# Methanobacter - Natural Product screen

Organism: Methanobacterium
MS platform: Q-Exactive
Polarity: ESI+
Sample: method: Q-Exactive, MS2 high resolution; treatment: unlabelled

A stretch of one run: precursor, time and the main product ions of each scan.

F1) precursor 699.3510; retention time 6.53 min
w (0-5%): 163.0729 239.1252 253.1408 575.2778 637.3151
m (5-25%): 177.0885 185.0549 217.0812 249.1072 263.1227 283.1512 325.1596 399.1969 607.3043
s (25-100%): 207.0992 261.1070 293.1330 337.1595 367.1705 369.1862

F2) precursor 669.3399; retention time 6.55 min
w (0-5%): 607.3043
m (5-25%): 261.1071 293.1331 369.1863
s (25-100%): 325.1597 337.1597

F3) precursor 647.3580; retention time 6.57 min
m (5-25%): 64.9628 68.9379 73.8739 92.9891 139.8595 164.0763 173.0517 208.1023 225.1102 230.1249 239.1253 251.0849 251.0890 338.2011 341.9709 345.8233 354.8634 380.2193 424.1048 425.2974 427.7823 486.6993 502.3770 529.5320 590.0692 600.8810 610.4614 637.6986 644.0228
s (25-100%): 163.0729 177.0885 207.0992 253.1407 283.1511

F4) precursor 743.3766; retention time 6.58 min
w (0-5%): 102.1321 134.0983 181.8141 213.2312 231.1748 259.7448 260.1810 273.1071 293.1327 300.2480 306.8154 321.1281 349.0295 351.1760 361.2216 365.3663 366.8961 367.1706 369.2642 413.2120 413.9780 430.7849 456.2374 463.5125 538.0777 578.7922 703.9727 727.4040
m (5-25%): 283.1511 381.1862 383.2019
s (25-100%): 177.0886 207.0991 261.1069 337.1594 681.3412

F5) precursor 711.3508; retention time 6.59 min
w (0-5%): 64.9003 70.9570 82.8882 92.8640 95.1083 99.0211 104.8619 119.1284 136.1332 140.1109 159.8142 176.2079 220.9080 220.9825 244.2305 262.7061 266.7730 319.3745 325.1362 415.0298 511.0371 562.5252 624.6383 635.4870 638.5166 682.4130 690.1313 694.6573
m (5-25%): 177.0885 207.0992 305.1327 409.1812 711.3514
s (25-100%): 337.1595

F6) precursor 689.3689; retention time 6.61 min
w (0-5%): 75.0444 193.1200 209.1149 223.1306 225.1094 267.1201 269.1358 300.0829 313.1615 329.1932 564.6775 639.5480
m (5-25%): 89.0598 163.0729 237.1097 239.1253
s (25-100%): 177.0885 207.0992 253.1409 283.1511

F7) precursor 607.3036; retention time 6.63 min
w (0-5%): 124.0807 365.1911 402.3816
m (5-25%): 177.0885 261.1068
s (25-100%): 337.1593 369.1859

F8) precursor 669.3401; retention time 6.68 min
w (0-5%): 355.1706
m (5-25%): 177.0885 207.0989 367.1701 369.1860 607.3036
s (25-100%): 261.1068 293.1328 325.1594 337.1593

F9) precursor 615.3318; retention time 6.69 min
w (0-5%): 151.0728 181.0834 285.1668 358.0627 523.2892
m (5-25%): 165.0885 195.0990 209.1148 225.1097 237.1095 269.1355
s (25-100%): 163.0728 177.0884 207.0991 239.1252 253.1407 283.1511

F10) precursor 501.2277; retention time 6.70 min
w (0-5%): 248.0993
m (5-25%): 177.0884 207.0990 261.1069 276.1302 308.1196 321.1280 353.1549 397.1807
s (25-100%): 163.0728 337.1593

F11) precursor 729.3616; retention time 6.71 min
w (0-5%): 104.1151 119.9186 132.0911 185.0547 189.0603 217.0810 220.2383 247.8121 283.1508 296.2145 299.2176 305.1325 353.1543 366.0827 366.3216 408.8580 479.9680 501.0759 526.0239 605.2879 648.6345 708.8326
m (5-25%): 163.0728 177.0884 253.1408 263.1226 291.1171 323.1435 399.1964
s (25-100%): 207.0990 261.1069 293.1328 325.1591 337.1592 355.1703 367.1702

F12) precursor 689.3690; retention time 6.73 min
w (0-5%): 91.9269 223.1302 237.1094 269.1351
m (5-25%): 163.0727 193.1197 239.1251 253.1408 283.1508
s (25-100%): 177.0884 207.0989

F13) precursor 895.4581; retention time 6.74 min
w (0-5%): 217.0808 302.3694 341.3873 441.5346 470.0927 893.7283
m (5-25%): 149.1559 159.9733 215.7729 263.1810 293.1329 325.1595 356.8009 363.3331 426.9943 436.0751 437.4624 446.1429 450.6949 487.2244 521.5717 542.4957 552.4175 560.5624 576.9777 607.3035 648.6726 654.4235 667.4405 676.8683 714.8146 735.2679
s (25-100%): 249.1068 261.1070 337.1592 369.1860

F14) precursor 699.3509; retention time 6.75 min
w (0-5%): 217.0810 253.1406 305.1327 607.3038
m (5-25%): 177.0883 207.0990 261.1068 263.1225 323.1436 325.1592 369.1859
s (25-100%): 293.1328 337.1591 355.1703 367.1702

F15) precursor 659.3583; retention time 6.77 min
w (0-5%): 223.1303 225.1096 237.1095 301.1613
m (5-25%): 163.0727 239.1249 253.1406 283.1509
s (25-100%): 177.0884 207.0990

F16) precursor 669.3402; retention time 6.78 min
w (0-5%): 177.0885 207.0991 249.1073 305.1326
m (5-25%): 217.0812 261.1070 263.1226 323.1438 369.1862
s (25-100%): 293.1330 325.1595 337.1594 355.1705 367.1705

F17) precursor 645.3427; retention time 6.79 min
w (0-5%): 195.0991 209.1148 225.1097 301.1616
m (5-25%): 223.1306 237.1096 239.1253 253.1408 269.1357 283.1511
s (25-100%): 163.0729 177.0885 207.0991

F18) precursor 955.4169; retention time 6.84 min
m (5-25%): 72.8794 97.9768 162.0557 165.1752 178.0095 237.8685 238.7859 267.1066 276.0718 277.3137 302.9929 304.1053 318.2713 355.1707 391.8533 392.9753 401.7182 420.1646 426.2253 427.6834 441.9791 458.9838 542.5593 555.1913 611.8397 615.7249 717.1644 740.0735 769.8094 799.3645 803.1090 818.8787
s (25-100%): 337.1598 396.1646 438.1754 955.4182

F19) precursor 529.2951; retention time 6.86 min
w (0-5%): 171.0996 185.1153
m (5-25%): 467.2597
s (25-100%): 337.1598 529.2964

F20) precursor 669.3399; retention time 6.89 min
w (0-5%): 112.8594 199.1902 217.1048 253.1407 263.1226 265.2536 291.1171 307.1484 315.9179 323.1437 329.6709 330.8807 355.1699 408.9834 410.8291 419.2696 444.0150 458.8489 519.0842 533.3380 537.8001 571.7403 574.1506 576.9726 591.3207 597.1032 650.3970
m (5-25%): 177.0883 207.0990 369.1858 399.1960
s (25-100%): 261.1067 293.1327 325.1591 337.1591 367.1701

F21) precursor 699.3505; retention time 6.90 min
w (0-5%): 177.0883 207.0991 305.1328 307.1485 355.1702 397.1805
m (5-25%): 293.1328 323.1436 325.1591 369.1859 637.3145
s (25-100%): 261.1068 291.1171 337.1592 367.1702 399.1964

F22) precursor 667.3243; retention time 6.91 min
m (5-25%): 99.8817 142.8533 167.1228 191.0594 210.9290 217.0811 220.9497 222.8190 245.0759 245.9861 253.1403 264.0598 277.1011 291.7695 310.1465 313.7458 335.1436 341.2422 367.1701 369.1860 413.2119 456.1068 460.8315 469.5706 470.2306 477.8733 501.1874 589.3076 600.3568 656.1732
s (25-100%): 177.0884 207.0989 261.1068 293.1325 321.1279 337.1593

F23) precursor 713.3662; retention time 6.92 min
w (0-5%): 275.1223 383.2012 575.2776 589.2934
m (5-25%): 163.0728 177.0883 207.0990 261.1067 293.1326 307.1483 339.1754 351.1754 369.1860 607.3032 621.3195
s (25-100%): 337.1591

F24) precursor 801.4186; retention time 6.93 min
w (0-5%): 93.8790 213.8788 234.0962 271.0753 300.2226 307.1486 334.2515 393.6994 398.2484 403.7037 407.2084 455.2227 471.2533 487.2487 578.8759 590.1518 605.9271 619.5971 622.3036 700.2887 733.7972
m (5-25%): 253.1407 261.1068 293.1329 310.1478 351.1750 367.1703 369.1862 381.1856 439.2269 443.2226 801.4195
s (25-100%): 177.0883 207.0990 337.1592 411.1965

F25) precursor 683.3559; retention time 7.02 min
w (0-5%): 275.1222 323.1437 367.1698 381.1857 413.2117 621.3201 651.3300
m (5-25%): 163.0727 177.0883 207.0989 307.1481 325.1591 339.1751 369.1856 683.3559
s (25-100%): 261.1067 293.1326 337.1590 351.1751

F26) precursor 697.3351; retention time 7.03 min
w (0-5%): 71.0323 130.9390 142.1316 159.9837 173.0904 182.0789 189.0174 195.0990 211.8165 228.1406 247.1490 247.1815 290.2336 329.3576 357.1375 386.2578 449.7440 536.4454 587.8208 589.3113 597.1381 607.3017 613.6040 635.9122 639.9261 655.4379
m (5-25%): 223.1301 253.1405 293.1326 351.1389 367.1702
s (25-100%): 177.0883 207.0989 261.1066 321.1278 337.1591

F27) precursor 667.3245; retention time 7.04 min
w (0-5%): 99.0610 100.9331 138.0825 188.1622 232.8171 244.0728 253.1406 280.1608 287.0708 304.3218 349.8077 356.2066 385.2934 398.0967 446.1980 472.1566 472.8808 481.8870 496.0470 513.5828 527.3749 540.6804 582.5103 586.1187 644.4371
m (5-25%): 91.9268 163.0726 177.0883 207.0991 261.1065 335.1890 367.1704
s (25-100%): 321.1277 337.1591 353.1545 353.2001

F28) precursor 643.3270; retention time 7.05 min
w (0-5%): 191.0674 223.0938 223.1303 239.1249 285.1301
m (5-25%): 163.0726 193.0832 237.1093 253.1405 267.1195 283.1507
s (25-100%): 177.0883 207.0989

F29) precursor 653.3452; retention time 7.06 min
w (0-5%): 139.8493 177.0883 186.1060 217.0809 261.1067 263.1218 321.1280 438.9556 502.0112 526.7753 589.2407 619.1984
s (25-100%): 293.1327 307.1480 325.1591 337.1591 339.1751 351.1752

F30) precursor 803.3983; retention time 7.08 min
w (0-5%): 94.9889 98.0825 104.0618 123.1672 135.9767 190.2446 193.1199 229.2569 260.8288 347.8917 385.7783 415.1875 528.0754 534.6876 612.5728 639.1551
m (5-25%): 84.9201 176.8801 193.8798 221.2417 261.1065 283.1508 351.1749 367.1696 397.1805 429.2066 440.9716 452.3356 464.0495 616.1706 763.5519 791.8086 798.4180
s (25-100%): 177.0883 207.0989 337.1590

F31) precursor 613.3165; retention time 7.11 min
w (0-5%): 75.0444 179.1042 193.1199 195.0990 209.1149 253.1045 267.1200 269.1356
m (5-25%): 163.0729 193.0835 223.0942 223.1306 239.1253 253.1409 283.1512 313.1615
s (25-100%): 177.0886 207.0992 237.1097

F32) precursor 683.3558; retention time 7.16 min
w (0-5%): 273.1069 351.1758 383.2018
m (5-25%): 177.0886 207.0993 261.1072 293.1332 369.1862 413.2122 651.3313
s (25-100%): 337.1597

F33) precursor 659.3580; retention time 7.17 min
w (0-5%): 237.1098 269.1358
m (5-25%): 163.0729 239.1254 253.1409 283.1512
s (25-100%): 177.0886 207.0993

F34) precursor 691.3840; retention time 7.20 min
w (0-5%): 77.9324 100.9586 197.9212 199.1472 223.1309 232.8473 237.1102 239.1257 269.1362 340.1360 350.8808 377.8540 382.7419 386.1914 393.2632 439.8564 490.2847 494.9761 497.4676 503.1196 529.3523 546.0883 546.4384 546.8652 548.0226 549.7670 550.0660 585.0326 612.3669 612.9805 667.4169
m (5-25%): 163.0732 253.1409
s (25-100%): 177.0888 207.0994 283.1515

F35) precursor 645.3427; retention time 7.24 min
w (0-5%): 139.0192 156.9477 208.1027 214.1543 218.0106 223.1310 227.0036 237.1100 269.2164 286.9532 296.3278 302.0404 309.1151 354.7677 379.9579 410.7727 418.3622 449.7284 458.4498 471.8584 475.2279 484.3925 520.3814 562.0370 623.1165 638.9810
m (5-25%): 195.0993 225.1102 239.1257 253.1413 283.1516 351.1488 369.1596
s (25-100%): 163.0731 177.0888 207.0995

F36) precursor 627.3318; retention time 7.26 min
w (0-5%): 75.0442 163.0727 179.1038 193.1196 369.1590
m (5-25%): 223.1303 283.1507 299.1819 313.0954 351.1480
s (25-100%): 177.0883 207.0989 237.1093 253.1405

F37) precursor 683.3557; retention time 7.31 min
w (0-5%): 79.1144 84.0644 84.9675 100.0230 106.9365 110.1344 127.9158 149.1805 152.0493 163.0726 164.8021 182.8023 200.1321 212.0949 219.9627 222.1986 232.0924 238.9789 253.1404 269.9553 283.1506 293.1323 328.3528 359.1060 367.2814 396.7197 398.1693 502.7070 537.4610 655.9376
m (5-25%): 177.0881 207.0987 261.1066 369.1852
s (25-100%): 337.1588

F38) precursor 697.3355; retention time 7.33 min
w (0-5%): 91.9268 154.8308 192.8701 197.2249 200.9183 237.1091 251.7685 263.1221 264.9391 289.8169 323.7974 324.2582 350.9061 457.0427 475.9571 488.5538 512.1363 548.7301 550.1322 552.8331 562.5391 563.3075 610.4851 618.3695 672.2698
m (5-25%): 177.0881 207.0987 293.1321 353.1539 367.1700
s (25-100%): 261.1065 291.1167 321.1276 337.1588 351.1384 383.1645

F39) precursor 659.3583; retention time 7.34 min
w (0-5%): 209.1143 223.1300 237.1091 269.1349 301.1610
m (5-25%): 239.1247 253.1403
s (25-100%): 163.0725 177.0881 207.0987 283.1505

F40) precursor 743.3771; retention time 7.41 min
w (0-5%): 261.1068 323.1434 339.1757
m (5-25%): 177.0885 207.0991 291.1172 305.1328 369.1860 413.2122 681.3418
s (25-100%): 337.1594 367.1704 399.1966
